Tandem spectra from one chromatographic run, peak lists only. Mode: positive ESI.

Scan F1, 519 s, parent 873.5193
BEGIN PEAKS
- 148.0914[7]
- 149.0946[7]
- 167.0076[7]
- 218.8895[9]
- 240.1351[8]
- 240.7671[7]
- 257.1315[8]
- 279.1808[7]
- 344.2126[7]
- 392.0883[8]
- 422.8667[7]
- 447.2192[8]
- 463.2008[7]
- 522.1790[8]
- 636.8996[7]
- 639.3049[10]
- 801.4310[14]
- 873.5221[100]
END PEAKS

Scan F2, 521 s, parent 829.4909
BEGIN PEAKS
- 121.0687[5]
- 123.0191[5]
- 141.9693[5]
- 170.0900[6]
- 184.0719[15]
- 185.1051[7]
- 189.0639[5]
- 195.0663[6]
- 255.0860[5]
- 419.2421[5]
- 440.0900[5]
- 504.3465[5]
- 713.6461[5]
- 772.4046[5]
- 784.4856[5]
- 799.7298[6]
- 813.3812[6]
- 829.4884[100]
END PEAKS

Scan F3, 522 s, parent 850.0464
BEGIN PEAKS
- 129.1071[5]
- 131.0663[7]
- 144.0845[5]
- 171.0608[5]
- 236.9566[6]
- 245.8942[6]
- 299.9323[11]
- 400.9964[6]
- 411.9477[6]
- 427.5202[5]
- 462.9472[6]
- 473.7662[6]
- 518.7498[5]
- 574.4904[6]
- 675.9824[8]
- 808.0004[100]
- 809.0086[15]
- 850.0507[21]
END PEAKS

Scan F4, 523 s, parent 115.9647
BEGIN PEAKS
- 86.9438[4]
- 92.9482[9]
- 97.9937[10]
- 103.0058[6]
- 103.9472[4]
- 115.9629[100]
END PEAKS

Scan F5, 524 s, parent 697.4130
BEGIN PEAKS
- 170.0549[2]
- 178.9806[3]
- 184.0738[12]
- 205.0486[2]
- 271.1247[2]
- 271.1551[5]
- 286.8035[2]
- 313.2815[2]
- 315.1749[2]
- 377.3633[2]
- 386.2000[2]
- 523.7711[2]
- 574.1831[2]
- 574.8960[2]
- 601.0193[2]
- 625.3139[2]
- 680.3972[2]
- 697.4139[100]
END PEAKS

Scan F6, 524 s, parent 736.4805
BEGIN PEAKS
- 83.0213[27]
- 121.0657[32]
- 161.0848[52]
- 184.0743[95]
- 196.1288[24]
- 233.1901[49]
- 249.1080[26]
- 277.0305[25]
- 280.2233[24]
- 287.1431[34]
- 316.1438[25]
- 319.8988[26]
- 322.8300[34]
- 359.2005[39]
- 647.4742[27]
- 663.5439[27]
- 671.0292[24]
- 736.4742[100]
END PEAKS

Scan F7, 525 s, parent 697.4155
BEGIN PEAKS
- 156.0672[3]
- 169.0499[2]
- 179.0577[3]
- 184.0758[7]
- 184.8882[2]
- 199.0562[2]
- 235.1300[2]
- 281.0841[2]
- 284.1384[2]
- 359.1740[4]
- 439.1638[2]
- 481.8163[2]
- 564.6165[2]
- 566.5928[2]
- 647.4077[3]
- 647.9844[2]
- 694.4416[3]
- 697.4144[100]
END PEAKS

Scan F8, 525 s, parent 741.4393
BEGIN PEAKS
- 157.9842[3]
- 184.0675[6]
- 185.0782[2]
- 195.1381[2]
- 199.0662[3]
- 277.2134[2]
- 301.1537[2]
- 315.1407[2]
- 384.9018[2]
- 387.7308[2]
- 466.2486[2]
- 473.7005[2]
- 493.7958[2]
- 509.9903[2]
- 532.4343[2]
- 696.4573[2]
- 737.5022[3]
- 741.4418[100]
END PEAKS

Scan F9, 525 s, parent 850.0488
BEGIN PEAKS
- 110.0723[12]
- 183.1474[11]
- 185.0682[10]
- 209.9255[9]
- 213.0899[10]
- 227.9311[14]
- 232.9227[13]
- 246.9190[24]
- 247.0465[9]
- 248.9187[15]
- 401.9844[9]
- 457.8192[10]
- 542.6957[9]
- 554.2432[9]
- 685.0485[11]
- 807.9966[100]
- 809.0273[11]
- 810.0247[11]
END PEAKS

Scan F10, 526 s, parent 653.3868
BEGIN PEAKS
- 192.1489[2]
- 201.1218[2]
- 227.0827[3]
- 227.1272[2]
- 246.0731[2]
- 253.9084[3]
- 275.9333[2]
- 301.1591[3]
- 371.1974[3]
- 390.9440[2]
- 424.4961[2]
- 487.1922[2]
- 492.0386[2]
- 551.3885[2]
- 576.0111[2]
- 610.7288[2]
- 649.3344[2]
- 653.3858[100]
END PEAKS

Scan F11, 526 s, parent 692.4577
BEGIN PEAKS
- 121.0650[18]
- 135.1200[18]
- 141.0557[17]
- 165.0881[28]
- 184.0735[20]
- 215.0868[23]
- 233.1949[25]
- 239.8156[19]
- 250.0312[18]
- 277.2160[15]
- 351.1778[19]
- 379.0318[17]
- 402.7414[14]
- 469.7077[14]
- 544.6248[15]
- 549.4854[18]
- 662.8167[22]
- 692.4528[100]
END PEAKS

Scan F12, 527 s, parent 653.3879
BEGIN PEAKS
- 97.0660[2]
- 128.9563[2]
- 138.9669[3]
- 154.0136[2]
- 199.0568[2]
- 262.2104[2]
- 287.9349[2]
- 370.3223[2]
- 376.7223[2]
- 378.9077[2]
- 386.8063[2]
- 424.3347[2]
- 459.8643[2]
- 566.7719[2]
- 569.7872[2]
- 617.0986[2]
- 650.4477[4]
- 653.3873[100]
END PEAKS

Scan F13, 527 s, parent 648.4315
BEGIN PEAKS
- 89.0593[7]
- 123.0802[6]
- 133.0924[9]
- 148.0842[9]
- 171.0639[10]
- 195.8441[8]
- 213.8840[8]
- 233.1919[11]
- 265.1394[7]
- 275.2147[7]
- 277.2136[10]
- 309.1955[10]
- 310.7593[8]
- 340.9813[7]
- 458.2628[12]
- 518.0788[7]
- 603.4084[15]
- 648.4298[100]
END PEAKS

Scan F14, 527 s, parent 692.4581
BEGIN PEAKS
- 89.0369[8]
- 135.1204[7]
- 163.1072[8]
- 165.0903[19]
- 184.1094[7]
- 233.1900[11]
- 237.1459[7]
- 249.1299[8]
- 348.7092[7]
- 365.2407[7]
- 440.3463[8]
- 445.8856[10]
- 531.7678[7]
- 532.4161[7]
- 603.4186[11]
- 631.9288[7]
- 677.0119[7]
- 692.4518[100]
END PEAKS

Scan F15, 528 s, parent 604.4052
BEGIN PEAKS
- 117.0527[11]
- 125.0026[9]
- 233.1875[12]
- 259.2064[9]
- 277.2126[12]
- 360.9942[9]
- 366.8015[9]
- 383.3139[10]
- 402.9547[9]
- 439.9819[9]
- 447.2671[15]
- 476.8880[8]
- 496.2047[9]
- 497.2232[9]
- 559.3860[15]
- 566.2712[9]
- 588.3218[8]
- 604.4104[100]
END PEAKS

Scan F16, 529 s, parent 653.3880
BEGIN PEAKS
- 79.0532[4]
- 176.0819[4]
- 193.0778[4]
- 205.0013[4]
- 228.1253[4]
- 233.8053[5]
- 242.1243[4]
- 289.1300[6]
- 315.1403[4]
- 363.1398[5]
- 420.8651[4]
- 439.7134[4]
- 472.6654[5]
- 527.1520[7]
- 537.6965[4]
- 589.6625[5]
- 651.3850[5]
- 653.3851[100]
END PEAKS

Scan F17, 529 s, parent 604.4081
BEGIN PEAKS
- 87.0445[9]
- 91.0523[10]
- 121.0633[10]
- 133.0884[20]
- 169.9498[11]
- 181.0311[10]
- 184.0877[9]
- 211.1334[12]
- 233.1913[29]
- 258.0886[10]
- 321.2398[9]
- 323.2462[12]
- 334.2437[9]
- 335.2380[14]
- 447.3123[10]
- 448.2597[11]
- 601.1526[13]
- 604.4088[100]
END PEAKS

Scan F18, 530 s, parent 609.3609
BEGIN PEAKS
- 83.0220[3]
- 135.1158[2]
- 199.0594[2]
- 228.1640[2]
- 271.1555[2]
- 317.7386[2]
- 332.9183[2]
- 361.1429[2]
- 375.1635[2]
- 379.0292[2]
- 559.1385[2]
- 574.7086[2]
- 576.4339[2]
- 588.3630[2]
- 605.2277[2]
- 606.4054[3]
- 607.4212[2]
- 609.3633[100]
END PEAKS

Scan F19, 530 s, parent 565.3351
BEGIN PEAKS
- 116.9619[2]
- 161.0022[2]
- 183.0713[3]
- 184.0684[2]
- 189.0149[2]
- 201.0163[2]
- 231.0072[2]
- 274.1443[2]
- 295.1533[2]
- 332.3741[3]
- 378.8581[3]
- 432.0012[2]
- 435.9519[3]
- 486.2947[2]
- 491.7458[2]
- 493.2352[2]
- 519.3352[2]
- 565.3362[100]
END PEAKS

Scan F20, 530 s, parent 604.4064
BEGIN PEAKS
- 89.0567[16]
- 119.0945[9]
- 133.0869[30]
- 135.1151[8]
- 177.1145[9]
- 198.8620[8]
- 203.1362[12]
- 233.1877[23]
- 245.0196[9]
- 277.2159[15]
- 304.2337[10]
- 373.7681[8]
- 375.0537[8]
- 403.2414[8]
- 478.7062[8]
- 480.4157[11]
- 515.2885[8]
- 604.4043[100]
END PEAKS

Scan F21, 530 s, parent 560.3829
BEGIN PEAKS
- 119.0851[31]
- 133.0838[31]
- 149.0976[37]
- 165.0910[70]
- 195.0699[31]
- 234.2032[33]
- 282.8464[32]
- 315.1474[48]
- 328.8080[43]
- 345.2110[31]
- 356.0908[42]
- 403.2351[38]
- 428.7224[44]
- 482.4821[35]
- 500.7339[31]
- 515.3537[35]
- 534.6749[32]
- 560.3797[100]
END PEAKS

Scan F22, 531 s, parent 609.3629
BEGIN PEAKS
- 117.9593[3]
- 196.9487[3]
- 271.1113[3]
- 338.1790[3]
- 353.7166[3]
- 361.2887[3]
- 442.7239[3]
- 447.9884[3]
- 450.7470[3]
- 470.6740[3]
- 472.6511[3]
- 474.9090[3]
- 486.5070[3]
- 538.2748[5]
- 563.3550[3]
- 577.8438[4]
- 592.5356[3]
- 609.3626[100]
END PEAKS

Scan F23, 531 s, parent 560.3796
BEGIN PEAKS
- 83.0240[13]
- 115.0768[17]
- 119.9672[14]
- 121.1004[15]
- 144.0947[16]
- 147.0815[21]
- 233.1940[17]
- 265.8061[16]
- 267.1487[14]
- 318.7606[21]
- 329.8251[16]
- 402.9734[15]
- 403.2333[24]
- 412.0113[14]
- 428.7755[16]
- 475.6873[14]
- 515.3561[40]
- 560.3815[100]
END PEAKS

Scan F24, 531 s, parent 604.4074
BEGIN PEAKS
- 89.0573[27]
- 179.0323[37]
- 264.7770[40]
- 271.1546[36]
- 277.2206[58]
- 291.9497[39]
- 314.2534[35]
- 332.8205[31]
- 344.7259[29]
- 413.7382[32]
- 415.2005[27]
- 422.8170[44]
- 469.9546[26]
- 509.7057[39]
- 515.3716[79]
- 516.3532[28]
- 525.3075[56]
- 604.4055[100]
END PEAKS

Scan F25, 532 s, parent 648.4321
BEGIN PEAKS
- 139.0386[29]
- 148.9958[28]
- 149.1274[26]
- 163.0749[25]
- 225.0323[25]
- 232.8290[25]
- 262.0201[27]
- 322.9904[28]
- 325.8376[30]
- 344.6967[44]
- 349.9206[26]
- 350.9234[30]
- 357.0464[29]
- 418.1700[25]
- 558.2661[30]
- 559.7424[28]
- 580.6886[34]
- 648.4327[100]
END PEAKS

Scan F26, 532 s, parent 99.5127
BEGIN PEAKS
- 76.0171[2]
- 77.9978[2]
- 78.9992[11]
- 87.0047[15]
- 88.0047[56]
- 89.0016[18]
- 96.0099[2]
- 96.9754[2]
- 97.0093[100]
- 98.0067[33]
END PEAKS

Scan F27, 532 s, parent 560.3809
BEGIN PEAKS
- 89.0598[22]
- 147.0767[27]
- 168.9814[17]
- 173.9395[16]
- 185.0438[16]
- 205.1037[19]
- 265.1599[19]
- 277.2156[24]
- 299.0634[15]
- 303.2300[16]
- 307.0196[18]
- 359.1988[18]
- 512.5609[16]
- 534.8156[19]
- 537.4232[17]
- 546.0463[16]
- 558.8271[20]
- 560.3801[100]
END PEAKS

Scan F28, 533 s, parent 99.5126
BEGIN PEAKS
- 78.9987[21]
- 79.9979[5]
- 87.0043[18]
- 88.0045[55]
- 89.0011[10]
- 93.0019[9]
- 96.0094[10]
- 96.9893[4]
- 97.0101[100]
- 98.0085[35]
END PEAKS

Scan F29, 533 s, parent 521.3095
BEGIN PEAKS
- 124.9997[5]
- 149.0542[3]
- 156.0417[2]
- 183.0661[3]
- 190.9003[2]
- 199.0544[2]
- 307.7363[2]
- 331.1340[4]
- 397.7996[3]
- 409.1768[4]
- 451.3331[2]
- 459.7144[3]
- 478.3156[2]
- 496.7249[2]
- 507.5059[2]
- 507.9983[3]
- 518.3803[2]
- 521.3090[100]
END PEAKS

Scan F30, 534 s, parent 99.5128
BEGIN PEAKS
- 77.9990[7]
- 78.9985[23]
- 87.0043[13]
- 88.0047[59]
- 88.0256[4]
- 89.0026[15]
- 90.9536[4]
- 92.9999[5]
- 96.0117[14]
- 96.0318[4]
- 97.0099[100]
- 98.0088[11]
END PEAKS

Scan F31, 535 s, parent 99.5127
BEGIN PEAKS
- 76.0193[4]
- 77.9998[4]
- 79.0000[36]
- 79.9982[5]
- 82.0126[2]
- 83.9958[11]
- 85.0236[3]
- 86.9898[3]
- 87.0045[15]
- 88.0043[87]
- 88.9644[5]
- 89.0026[24]
- 89.9978[4]
- 90.9498[3]
- 96.0096[10]
- 97.0103[100]
- 97.9653[4]
- 98.0064[32]
END PEAKS

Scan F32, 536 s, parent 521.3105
BEGIN PEAKS
- 95.0906[6]
- 146.9809[5]
- 206.1261[6]
- 216.0560[6]
- 223.0646[14]
- 225.0494[10]
- 246.0709[5]
- 263.1242[5]
- 271.0058[6]
- 281.0539[8]
- 287.1736[6]
- 301.0654[14]
- 359.0424[5]
- 395.4876[7]
- 457.2693[10]
- 477.2264[5]
- 498.4928[12]
- 521.3097[100]
END PEAKS

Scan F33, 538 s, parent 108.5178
BEGIN PEAKS
- 77.9990[24]
- 79.9964[9]
- 86.0059[14]
- 87.0056[100]
- 88.0047[50]
- 89.0056[19]
- 90.0004[16]
- 90.0735[16]
- 95.0138[20]
- 96.0096[98]
- 96.0818[4]
- 97.0099[16]
- 98.0148[15]
- 99.0138[7]
- 105.0140[38]
- 107.0003[14]
END PEAKS

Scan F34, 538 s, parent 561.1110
BEGIN PEAKS
- 89.0477[14]
- 119.0483[13]
- 121.0627[12]
- 192.9570[12]
- 227.0405[10]
- 266.7539[10]
- 287.7748[10]
- 320.8150[11]
- 338.2016[10]
- 385.7901[15]
- 391.7892[11]
- 399.6680[10]
- 407.9127[15]
- 464.9906[11]
- 481.7758[15]
- 497.6744[10]
- 507.4876[11]
- 561.1129[100]
END PEAKS

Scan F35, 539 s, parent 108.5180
BEGIN PEAKS
- 76.9327[17]
- 82.9953[13]
- 87.0055[62]
- 89.0129[12]
- 89.9427[7]
- 96.0098[100]
- 96.0445[7]
- 96.1309[9]
- 97.0124[26]
- 98.0101[12]
- 106.0151[26]
END PEAKS

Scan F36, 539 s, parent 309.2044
BEGIN PEAKS
- 111.0459[10]
- 156.8890[17]
- 172.0261[12]
- 177.0056[10]
- 185.0984[8]
- 189.0401[7]
- 201.8684[8]
- 216.1161[10]
- 221.1506[7]
- 225.9186[7]
- 227.1630[9]
- 243.9167[9]
- 269.1905[16]
- 286.0768[10]
- 290.8822[8]
- 304.9196[7]
- 307.2654[8]
- 309.2051[100]
END PEAKS

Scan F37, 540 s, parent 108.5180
BEGIN PEAKS
- 78.0000[14]
- 81.0967[9]
- 82.9973[25]
- 87.0041[68]
- 88.0037[22]
- 89.0704[12]
- 96.0104[100]
- 97.0097[28]
- 98.0123[61]
- 105.0351[12]
- 105.0832[8]
- 106.0169[22]
- 107.0137[25]
END PEAKS

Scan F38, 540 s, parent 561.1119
BEGIN PEAKS
- 95.0103[16]
- 125.0012[14]
- 141.0909[12]
- 166.9471[13]
- 185.9913[12]
- 191.8705[13]
- 215.8436[14]
- 230.8435[15]
- 255.8817[14]
- 284.1534[19]
- 326.9364[12]
- 359.7688[13]
- 401.0041[14]
- 407.2134[12]
- 447.4155[16]
- 451.1044[13]
- 559.1281[22]
- 561.1125[100]
END PEAKS

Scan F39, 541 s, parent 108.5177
BEGIN PEAKS
- 76.0186[19]
- 77.0014[21]
- 77.9888[21]
- 78.0029[39]
- 82.9986[34]
- 87.0049[66]
- 88.0042[53]
- 90.9038[44]
- 95.0130[20]
- 96.0100[99]
- 98.0076[100]
- 100.0131[22]
- 105.0358[34]
- 106.0136[96]
- 107.0091[12]
END PEAKS

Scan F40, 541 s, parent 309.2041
BEGIN PEAKS
- 112.0397[6]
- 125.1058[6]
- 172.0155[10]
- 174.8987[11]
- 183.9758[6]
- 201.1140[8]
- 203.0322[6]
- 215.1770[6]
- 221.1474[10]
- 227.8838[6]
- 228.8518[6]
- 240.1169[6]
- 247.2078[7]
- 248.8482[6]
- 265.1251[8]
- 267.8631[7]
- 268.0073[6]
- 309.2076[100]
END PEAKS

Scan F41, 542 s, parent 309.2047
BEGIN PEAKS
- 76.9728[7]
- 113.9645[7]
- 133.0793[8]
- 140.9648[6]
- 144.9596[10]
- 155.9026[7]
- 169.0316[6]
- 221.9043[7]
- 223.1204[7]
- 240.9882[7]
- 242.9071[7]
- 244.8991[8]
- 250.9122[8]
- 258.2301[7]
- 272.8748[6]
- 276.8712[7]
- 290.1719[7]
- 309.2024[100]
END PEAKS

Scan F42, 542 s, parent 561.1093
BEGIN PEAKS
- 84.0527[7]
- 196.9408[7]
- 227.0401[7]
- 279.9749[8]
- 281.0338[9]
- 292.8188[8]
- 299.0642[10]
- 406.8043[7]
- 421.7522[8]
- 425.8272[8]
- 427.7621[10]
- 476.4701[9]
- 479.3535[9]
- 482.0013[8]
- 488.7579[9]
- 544.3521[8]
- 559.1348[7]
- 561.1173[100]
END PEAKS

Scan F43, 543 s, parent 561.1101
BEGIN PEAKS
- 155.0339[3]
- 178.9525[3]
- 224.0612[5]
- 225.0664[10]
- 229.9188[4]
- 299.0615[5]
- 300.0609[8]
- 316.8598[4]
- 459.1244[4]
- 479.2262[3]
- 481.0174[4]
- 507.4911[4]
- 529.5064[3]
- 531.0804[3]
- 531.3925[4]
- 545.0476[4]
- 559.0700[4]
- 561.1139[100]
END PEAKS

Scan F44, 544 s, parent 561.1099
BEGIN PEAKS
- 87.1021[7]
- 121.0632[6]
- 136.1223[7]
- 156.9926[6]
- 166.9051[7]
- 205.0348[7]
- 223.0606[13]
- 302.2128[6]
- 310.9360[5]
- 396.4026[9]
- 404.6925[5]
- 429.1474[7]
- 434.4229[5]
- 463.7239[6]
- 542.2045[7]
- 558.6737[5]
- 559.0982[8]
- 561.1083[100]
END PEAKS

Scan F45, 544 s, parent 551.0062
BEGIN PEAKS
- 117.9590[16]
- 207.0312[14]
- 325.2102[13]
- 357.1963[13]
- 426.3186[13]
- 472.4849[14]
- 480.9831[15]
- 525.9962[13]
- 526.9950[22]
- 527.9881[100]
- 528.4991[27]
- 528.9913[52]
- 529.4863[16]
- 529.9816[23]
- 536.9953[47]
- 537.4954[13]
- 537.9881[35]
- 539.0134[15]
END PEAKS

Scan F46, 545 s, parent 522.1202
BEGIN PEAKS
- 207.0318[31]
- 208.0334[20]
- 223.0667[100]
- 224.0587[46]
- 225.0359[27]
- 228.0474[13]
- 228.8226[18]
- 281.0506[35]
- 297.0789[18]
- 299.0595[51]
- 300.0584[28]
- 361.0317[14]
- 371.7649[13]
- 421.8575[13]
- 432.6886[14]
- 467.2474[15]
- 498.5046[23]
- 507.4957[22]
END PEAKS

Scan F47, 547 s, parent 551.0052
BEGIN PEAKS
- 115.9630[35]
- 207.0320[23]
- 212.9732[18]
- 233.9833[18]
- 249.0013[22]
- 265.0223[18]
- 348.9534[22]
- 390.7338[25]
- 471.9848[18]
- 490.6003[19]
- 512.7385[23]
- 519.5135[24]
- 527.9711[24]
- 528.4745[28]
- 528.9861[29]
- 536.9967[100]
- 537.4964[32]
- 549.0911[20]
END PEAKS

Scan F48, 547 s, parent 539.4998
BEGIN PEAKS
- 164.9566[15]
- 223.0701[33]
- 224.0666[15]
- 225.0435[28]
- 225.0622[23]
- 226.0537[16]
- 267.0002[31]
- 281.0474[56]
- 285.0081[38]
- 299.0592[100]
- 338.1880[16]
- 355.0757[39]
- 356.0714[17]
- 359.0214[16]
- 378.7537[19]
- 457.2906[15]
- 507.5033[26]
- 516.5206[21]
END PEAKS

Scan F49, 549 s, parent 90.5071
BEGIN PEAKS
- 76.0161[11]
- 79.9966[7]
- 83.9976[10]
- 87.0043[17]
- 87.0272[11]
- 87.9528[9]
- 88.0042[100]
- 89.0001[9]
END PEAKS

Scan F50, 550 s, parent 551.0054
BEGIN PEAKS
- 115.9611[16]
- 123.0809[15]
- 175.9906[17]
- 410.9783[14]
- 411.9307[16]
- 453.9621[14]
- 454.9280[22]
- 470.9784[14]
- 473.4752[24]
- 484.2387[15]
- 493.7643[15]
- 519.5150[15]
- 526.4908[18]
- 528.0014[38]
- 536.9954[100]
- 537.9948[79]
- 538.5038[19]
- 545.9540[16]
END PEAKS

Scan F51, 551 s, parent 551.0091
BEGIN PEAKS
- 89.8680[20]
- 115.9624[65]
- 277.1387[17]
- 365.8746[24]
- 452.7706[19]
- 480.9873[22]
- 510.9604[18]
- 519.5031[18]
- 527.0141[31]
- 527.9955[92]
- 528.4899[34]
- 528.9973[45]
- 537.0008[100]
- 537.4562[18]
- 537.9731[40]
- 538.4839[25]
- 539.5032[24]
- 549.0126[23]
END PEAKS

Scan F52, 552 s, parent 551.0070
BEGIN PEAKS
- 115.9625[33]
- 117.9592[70]
- 185.0131[18]
- 191.9517[20]
- 207.0389[17]
- 216.0429[18]
- 230.9251[17]
- 245.9383[27]
- 250.9162[17]
- 277.9329[16]
- 290.1597[19]
- 481.9928[25]
- 507.4869[20]
- 526.9942[39]
- 527.9930[100]
- 537.0008[85]
- 538.4937[19]
- 540.4871[19]
END PEAKS

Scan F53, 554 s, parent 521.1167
BEGIN PEAKS
- 117.9601[29]
- 143.0849[33]
- 149.0409[25]
- 175.8512[42]
- 207.0304[67]
- 223.0649[100]
- 225.0461[63]
- 273.0208[27]
- 285.0771[27]
- 299.0625[64]
- 301.0607[49]
- 330.9542[26]
- 331.1756[26]
- 436.7271[29]
- 453.7192[33]
- 481.8122[32]
- 507.9834[30]
- 519.2468[29]
END PEAKS

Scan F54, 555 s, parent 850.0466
BEGIN PEAKS
- 181.0802[6]
- 184.0710[11]
- 221.1393[6]
- 255.0306[7]
- 299.9204[10]
- 376.7105[6]
- 451.9496[6]
- 471.0186[9]
- 498.4817[6]
- 592.6787[6]
- 651.7219[6]
- 675.9792[8]
- 708.4315[7]
- 715.5921[6]
- 737.5862[6]
- 808.0010[100]
- 809.0104[18]
- 850.0535[6]
END PEAKS

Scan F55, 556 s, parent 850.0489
BEGIN PEAKS
- 80.9427[4]
- 115.9642[5]
- 130.1059[4]
- 184.0731[7]
- 197.0574[5]
- 243.9137[4]
- 245.9409[7]
- 317.9417[9]
- 431.9506[6]
- 556.7637[5]
- 563.9687[5]
- 675.9836[10]
- 694.0044[5]
- 802.0139[6]
- 808.0035[100]
- 808.9998[10]
- 810.0126[7]
- 850.0579[11]
END PEAKS

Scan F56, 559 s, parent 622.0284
BEGIN PEAKS
- 147.0420[4]
- 168.0000[4]
- 227.9154[7]
- 228.9102[11]
- 246.8092[4]
- 246.9192[4]
- 287.9620[5]
- 288.9308[4]
- 331.9579[4]
- 407.7460[4]
- 413.9856[5]
- 415.9703[8]
- 452.5005[4]
- 457.9776[4]
- 475.9991[4]
- 477.9893[9]
- 540.0034[20]
- 622.0284[100]
END PEAKS

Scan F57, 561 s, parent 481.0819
BEGIN PEAKS
- 75.0272[60]
- 107.0339[21]
- 135.0626[60]
- 153.0740[85]
- 197.0783[37]
- 215.0898[36]
- 342.9980[34]
- 344.9779[100]
- 362.0095[24]
- 362.9866[39]
- 387.0042[35]
- 388.9944[39]
- 405.0110[82]
- 406.0152[24]
- 407.0138[28]
- 421.0493[67]
- 423.0328[43]
- 478.2766[29]
END PEAKS

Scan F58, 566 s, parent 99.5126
BEGIN PEAKS
- 78.9995[14]
- 79.9967[4]
- 82.9948[3]
- 83.9957[2]
- 87.0045[19]
- 88.0045[89]
- 88.0483[3]
- 89.0019[17]
- 96.0097[14]
- 97.0104[100]
- 98.0047[18]
END PEAKS

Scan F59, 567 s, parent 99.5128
BEGIN PEAKS
- 76.9342[3]
- 79.0000[11]
- 79.9960[4]
- 84.9950[2]
- 87.0044[8]
- 88.0051[62]
- 89.0029[16]
- 96.0097[6]
- 97.0099[100]
- 98.0090[21]
END PEAKS

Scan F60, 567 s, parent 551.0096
BEGIN PEAKS
- 115.9626[29]
- 117.9635[61]
- 157.1063[24]
- 160.0252[22]
- 247.9347[23]
- 342.8496[19]
- 384.2882[23]
- 411.9402[19]
- 498.4914[20]
- 507.5002[21]
- 526.9851[21]
- 527.4963[22]
- 527.9440[21]
- 528.0028[52]
- 531.5004[19]
- 537.0043[100]
- 537.9946[41]
- 547.0020[20]
END PEAKS

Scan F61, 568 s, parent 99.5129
BEGIN PEAKS
- 79.0001[13]
- 79.9973[6]
- 83.9996[6]
- 87.0044[11]
- 88.0046[50]
- 89.0020[14]
- 93.0020[3]
- 96.0098[4]
- 96.9818[3]
- 97.0103[100]
- 98.0070[15]
END PEAKS

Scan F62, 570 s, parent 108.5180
BEGIN PEAKS
- 77.9986[87]
- 83.9955[30]
- 86.0044[25]
- 87.0042[91]
- 88.0037[12]
- 89.0028[23]
- 96.0091[100]
- 97.0107[73]
- 98.0090[37]
- 99.0334[23]
- 106.0149[72]
END PEAKS

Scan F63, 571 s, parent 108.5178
BEGIN PEAKS
- 77.9964[14]
- 86.0037[14]
- 87.0057[100]
- 88.0064[56]
- 93.9858[5]
- 96.0095[55]
- 97.0112[59]
- 98.0051[15]
- 98.9534[14]
- 99.0100[7]
- 106.0136[21]
END PEAKS

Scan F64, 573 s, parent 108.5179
BEGIN PEAKS
- 79.9412[17]
- 82.9972[18]
- 87.0044[90]
- 88.0084[25]
- 95.0114[28]
- 96.0113[18]
- 96.0335[16]
- 96.1256[16]
- 97.0073[31]
- 97.0388[27]
- 98.0146[100]
- 99.0974[14]
- 105.9049[9]
- 105.9549[7]
- 106.0181[21]
END PEAKS

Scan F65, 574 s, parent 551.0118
BEGIN PEAKS
- 95.0103[23]
- 115.9662[24]
- 117.9589[34]
- 133.8407[15]
- 252.9834[12]
- 327.9559[12]
- 359.1253[14]
- 433.9492[12]
- 471.9821[12]
- 497.5485[12]
- 511.7195[17]
- 526.9989[14]
- 527.9866[100]
- 528.4975[16]
- 529.0042[30]
- 536.9920[40]
- 537.5085[27]
- 537.9878[32]
END PEAKS

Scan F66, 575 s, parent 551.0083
BEGIN PEAKS
- 115.9646[19]
- 117.9594[13]
- 125.0009[15]
- 186.1329[15]
- 220.8773[14]
- 355.8398[15]
- 497.9676[14]
- 504.6809[14]
- 504.7204[13]
- 511.7748[17]
- 525.7038[14]
- 526.9921[40]
- 527.9922[84]
- 528.4932[28]
- 528.9843[27]
- 529.9905[20]
- 537.0008[100]
- 538.4876[13]
END PEAKS

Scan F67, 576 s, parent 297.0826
BEGIN PEAKS
- 133.9791[17]
- 192.8810[17]
- 192.9123[20]
- 203.0042[17]
- 207.0309[41]
- 209.0070[18]
- 223.0287[15]
- 225.0449[42]
- 233.8997[41]
- 234.8955[21]
- 256.2636[37]
- 257.0090[17]
- 265.0159[26]
- 266.9951[36]
- 268.9998[16]
- 281.0544[100]
- 282.0465[18]
- 283.0324[20]
END PEAKS

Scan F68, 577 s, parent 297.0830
BEGIN PEAKS
- 191.0046[12]
- 192.9992[9]
- 194.9977[13]
- 207.0307[8]
- 209.0086[10]
- 225.0448[17]
- 233.8966[10]
- 248.9912[25]
- 256.2621[10]
- 265.0182[33]
- 266.0159[12]
- 266.9990[90]
- 268.0018[10]
- 281.0519[100]
- 282.0534[35]
- 282.2874[10]
- 283.0289[47]
- 285.0091[9]
END PEAKS

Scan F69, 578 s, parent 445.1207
BEGIN PEAKS
- 91.0478[6]
- 147.0650[13]
- 149.0458[28]
- 167.0552[22]
- 184.0762[8]
- 190.9996[14]
- 207.0327[12]
- 225.0441[28]
- 299.0613[13]
- 341.0208[7]
- 342.9903[13]
- 359.0296[100]
- 360.0334[50]
- 361.0262[19]
- 429.0878[63]
- 430.0845[23]
- 431.0879[20]
- 445.1233[10]
END PEAKS

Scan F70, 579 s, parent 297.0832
BEGIN PEAKS
- 191.0013[23]
- 205.0150[10]
- 207.0320[14]
- 225.0418[51]
- 227.0202[17]
- 238.9657[8]
- 248.9875[25]
- 250.9897[12]
- 265.0184[45]
- 266.0303[10]
- 266.9987[68]
- 267.9991[17]
- 268.9969[14]
- 281.0518[72]
- 282.0568[11]
- 283.0318[100]
- 284.0329[23]
- 285.0262[13]
END PEAKS

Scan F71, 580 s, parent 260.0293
BEGIN PEAKS
- 102.9137[9]
- 107.0159[10]
- 141.9630[9]
- 167.0562[12]
- 188.8712[10]
- 191.0017[23]
- 191.9977[9]
- 197.0934[16]
- 207.0269[13]
- 219.1729[11]
- 219.8774[10]
- 224.0633[10]
- 225.0456[16]
- 227.0200[16]
- 229.8728[10]
- 235.8952[14]
- 252.0215[16]
- 260.0313[100]
END PEAKS

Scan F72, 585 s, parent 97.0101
BEGIN PEAKS
- 77.9987[41]
- 81.9592[15]
- 83.9970[12]
- 85.0064[20]
- 87.0034[57]
- 88.0053[48]
- 88.9972[14]
- 95.0040[18]
- 97.0103[100]
END PEAKS

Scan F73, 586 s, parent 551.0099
BEGIN PEAKS
- 117.9587[25]
- 133.9689[26]
- 155.0980[14]
- 190.8986[15]
- 229.1662[16]
- 234.9194[17]
- 240.8362[13]
- 307.9868[14]
- 339.9426[15]
- 355.0480[20]
- 513.6670[13]
- 528.0004[35]
- 528.4943[43]
- 528.9882[27]
- 537.0003[100]
- 537.4559[16]
- 537.4997[14]
- 538.0035[33]
END PEAKS

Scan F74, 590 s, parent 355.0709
BEGIN PEAKS
- 75.0222[15]
- 77.0064[33]
- 131.0780[24]
- 142.1302[15]
- 155.0774[14]
- 183.1083[15]
- 267.0009[64]
- 268.9922[14]
- 279.1644[15]
- 280.8491[17]
- 285.0103[49]
- 298.0388[18]
- 331.3018[51]
- 333.8194[15]
- 338.3493[15]
- 341.4054[15]
- 353.2635[19]
- 355.0720[100]
END PEAKS

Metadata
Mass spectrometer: maXis 4G
Study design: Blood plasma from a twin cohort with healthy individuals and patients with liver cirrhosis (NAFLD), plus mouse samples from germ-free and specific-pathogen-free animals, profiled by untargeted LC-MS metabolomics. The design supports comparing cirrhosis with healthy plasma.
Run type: blank
Dataset: Nobel twin study blood plasma
